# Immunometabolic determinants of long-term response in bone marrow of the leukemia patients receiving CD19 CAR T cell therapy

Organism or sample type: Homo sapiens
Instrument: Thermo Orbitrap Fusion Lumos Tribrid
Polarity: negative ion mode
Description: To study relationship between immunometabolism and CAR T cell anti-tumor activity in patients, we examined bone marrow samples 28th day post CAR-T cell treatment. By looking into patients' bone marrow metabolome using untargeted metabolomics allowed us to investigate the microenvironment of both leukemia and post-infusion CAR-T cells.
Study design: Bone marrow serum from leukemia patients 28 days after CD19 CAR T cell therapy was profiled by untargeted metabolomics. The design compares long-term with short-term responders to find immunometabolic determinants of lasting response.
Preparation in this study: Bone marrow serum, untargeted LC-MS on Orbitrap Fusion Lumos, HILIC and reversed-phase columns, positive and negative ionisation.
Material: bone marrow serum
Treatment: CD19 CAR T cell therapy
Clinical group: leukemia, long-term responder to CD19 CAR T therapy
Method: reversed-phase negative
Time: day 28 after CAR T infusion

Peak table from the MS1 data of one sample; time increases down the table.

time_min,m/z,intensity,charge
0.98,264.9343,8.8e5,-
0.98,1141.2865,8.2e5,-
0.98,843.3303,8.1e5,2
0.98,1155.7943,7.9e5,-
0.98,775.3427,7.7e5,2
0.98,1276.7595,7.2e5,1
0.98,1182.7657,7.1e5,1
0.98,1138.1220,7.0e5,3
0.98,911.3174,7.0e5,2
0.98,1175.2799,6.8e5,2
0.98,951.4976,6.6e5,-
0.98,1002.4822,6.6e5,-
0.98,741.3492,6.3e5,-
0.98,1093.1319,6.0e5,3
0.98,1133.1330,5.5e5,-
0.98,816.9046,5.2e5,-
0.98,956.8221,5.1e5,-
0.98,1143.4469,4.9e5,-
0.98,707.3558,4.6e5,2
0.98,484.8709,4.3e5,-
0.98,1344.7459,4.3e5,-
0.98,103.2046,4.3e5,-
0.98,586.8826,4.2e5,-
0.98,417.0484,3.7e5,-
0.98,1121.4520,3.6e5,-
0.98,850.8979,3.5e5,-
0.98,1028.9358,3.2e5,-
0.98,1166.1081,2.9e5,-
0.98,1211.4365,2.5e5,-
0.99,665.3746,1.0e6,2
0.99,1114.7784,9.2e5,1
0.99,552.8586,8.4e5,-
0.99,878.8220,8.3e5,-
0.99,809.3371,8.2e5,-
0.99,1310.7530,7.6e5,-
0.99,945.3114,6.8e5,2
0.99,1243.2675,5.9e5,-
0.99,485.0355,5.3e5,-
0.99,1013.2990,5.0e5,2
0.99,779.8615,4.5e5,-
0.99,1223.4468,4.1e5,-
0.99,1229.1067,2.9e5,-
1.02,178.2983,9.7e5,-
1.03,173.1044,7.2e5,-
1.03,212.0208,6.3e5,-
1.04,516.6098,1.2e6,-
1.04,460.6486,1.2e6,-
1.04,380.8906,1.1e6,-
1.04,274.7922,9.4e5,-
1.04,462.6455,9.2e5,-
1.04,260.9986,6.6e5,-
1.04,214.8368,5.5e5,-
1.05,128.0354,1.2e6,-
1.05,108.9021,5.3e5,-
1.05,176.0098,4.1e5,-
1.06,146.0824,1.1e6,-
1.06,283.9452,1.1e6,-
1.06,196.0748,1.1e6,-
1.06,286.0604,8.9e5,-
1.06,168.0280,8.7e5,-
1.06,227.9837,7.5e5,-
1.06,285.9423,7.4e5,-
1.06,343.9012,5.9e5,-
1.06,341.9043,5.5e5,-
1.06,371.9479,5.4e5,-
1.06,401.8598,5.0e5,-
1.06,459.8188,4.9e5,-
1.06,344.0192,4.8e5,-
1.06,399.8628,4.3e5,-
1.06,429.9068,4.3e5,-
1.06,110.8992,3.9e5,-
1.06,517.7771,3.0e5,-
1.06,403.8571,2.9e5,-
1.06,457.8217,2.6e5,-
1.06,166.0181,1.9e5,-
1.06,346.0161,1.9e5,-
1.06,575.7363,1.8e5,-
1.07,339.8981,9.7e5,-
1.07,174.0886,8.8e5,-
1.07,131.0828,8.5e5,-
1.07,341.8949,8.4e5,-
1.07,161.8503,7.9e5,-
1.07,332.9476,7.4e5,-
1.07,330.9505,6.9e5,-
1.07,272.9916,5.4e5,-
1.07,274.9886,3.9e5,-
1.07,232.0472,3.5e5,-
1.07,217.0173,2.9e5,-
1.07,686.8873,2.9e5,-
1.07,343.8917,2.3e5,-
1.07,688.8851,2.2e5,-
1.07,453.0555,2.1e5,-
1.07,746.8431,2.1e5,-
1.07,334.9447,1.9e5,-
1.07,564.7825,1.8e5,-
1.08,221.8638,8.2e5,-
1.08,219.8667,7.7e5,-
1.08,294.0696,4.9e5,-
1.08,179.0564,4.9e5,-
1.08,467.9459,3.3e5,-
1.08,223.8609,2.8e5,-
1.08,199.8138,2.8e5,-
1.08,276.9603,2.7e5,-
1.08,407.9902,2.7e5,-
1.08,409.9872,2.5e5,-
1.08,465.9489,2.3e5,-
1.08,178.8585,2.2e5,-
1.08,213.0177,2.0e5,-
1.08,403.0368,1.9e5,-
1.08,217.0467,1.8e5,-
1.08,312.9374,1.8e5,-
1.08,525.9044,1.8e5,-
1.08,350.0313,1.8e5,-
1.09,250.0936,7.9e5,-
1.09,308.0525,6.4e5,-
1.09,195.0519,5.7e5,-
1.09,199.9689,5.2e5,-
1.09,270.0657,4.3e5,-
1.09,366.0110,3.3e5,-
1.09,328.0245,3.2e5,-
1.09,130.0512,2.4e5,-
1.09,425.0300,2.2e5,-
1.09,165.0408,2.1e5,-
1.09,310.0496,1.9e5,-
1.09,368.0080,1.7e5,-
1.09,425.9671,1.7e5,-
1.10,307.1154,1.1e6,1
1.10,200.8054,1.1e6,-
1.10,365.0739,7.7e5,-
1.10,159.8791,3.5e5,-
1.10,423.0331,2.9e5,-
1.10,367.0711,2.6e5,-
1.10,221.9516,2.2e5,-
1.10,187.0729,2.0e5,-
1.11,135.0302,1.2e6,-
1.11,368.0598,8.4e5,1
1.11,390.0421,4.8e5,-
1.11,130.0625,3.9e5,-
1.11,192.9894,2.4e5,-
1.11,412.0242,2.3e5,-
1.12,141.8684,2.5e5,-
1.12,161.8761,2.4e5,-
1.12,435.0456,2.2e5,-
1.12,175.8498,1.9e5,-
1.13,163.8473,7.3e5,-
1.13,203.8445,4.1e5,-
1.13,211.8313,3.0e5,-
1.13,132.9466,2.7e5,-
1.13,165.8443,2.6e5,-
1.13,197.8252,1.9e5,-
1.13,270.8459,1.8e5,-
1.14,296.0872,1.2e6,1
1.14,447.0640,1.0e6,1
1.14,125.8734,1.0e6,-
1.14,354.0460,5.8e5,-
1.14,197.7980,5.8e5,-
1.14,197.7998,5.2e5,-
1.14,469.0458,5.2e5,1
1.14,215.9053,2.7e5,-
1.14,527.0044,2.1e5,-
1.14,412.0050,2.1e5,-
1.14,356.0430,1.9e5,-
1.14,217.9023,1.8e5,-
1.14,414.0022,1.7e5,-
1.15,160.0620,2.8e5,-
1.15,212.8873,2.3e5,-
1.16,256.0599,2.0e5,-
1.16,272.8430,1.8e5,-
1.17,154.9286,9.6e5,-
1.17,597.0991,5.4e5,1
1.17,156.9256,3.7e5,-
1.17,259.0942,1.7e5,-
1.18,209.8089,7.3e5,-
1.18,207.8119,5.1e5,-
1.18,211.8060,3.5e5,-
1.18,287.9268,2.7e5,-
1.18,162.9784,2.4e5,-
1.18,105.0196,2.2e5,-
1.18,289.9239,2.0e5,-
1.18,149.0459,1.8e5,-
1.18,260.9657,1.7e5,-
1.19,308.0996,3.0e5,-
1.19,209.0670,2.7e5,-
1.19,196.8434,1.9e5,-
1.20,137.8921,4.3e5,-
1.22,256.9914,3.5e5,-
1.22,156.8956,1.8e5,-
1.23,227.1043,1.0e6,-
1.23,176.8372,6.4e5,-
1.23,154.8692,3.5e5,-
1.23,154.8988,2.3e5,-
1.23,175.8402,2.2e5,-
1.23,156.8662,2.0e5,-
1.24,316.7081,2.3e5,-
1.24,173.8432,2.0e5,-
1.24,146.8671,1.7e5,-
1.25,241.7585,1.0e6,-
1.25,243.7557,6.8e5,-
1.25,701.1936,6.4e5,1
1.25,239.7611,5.8e5,-
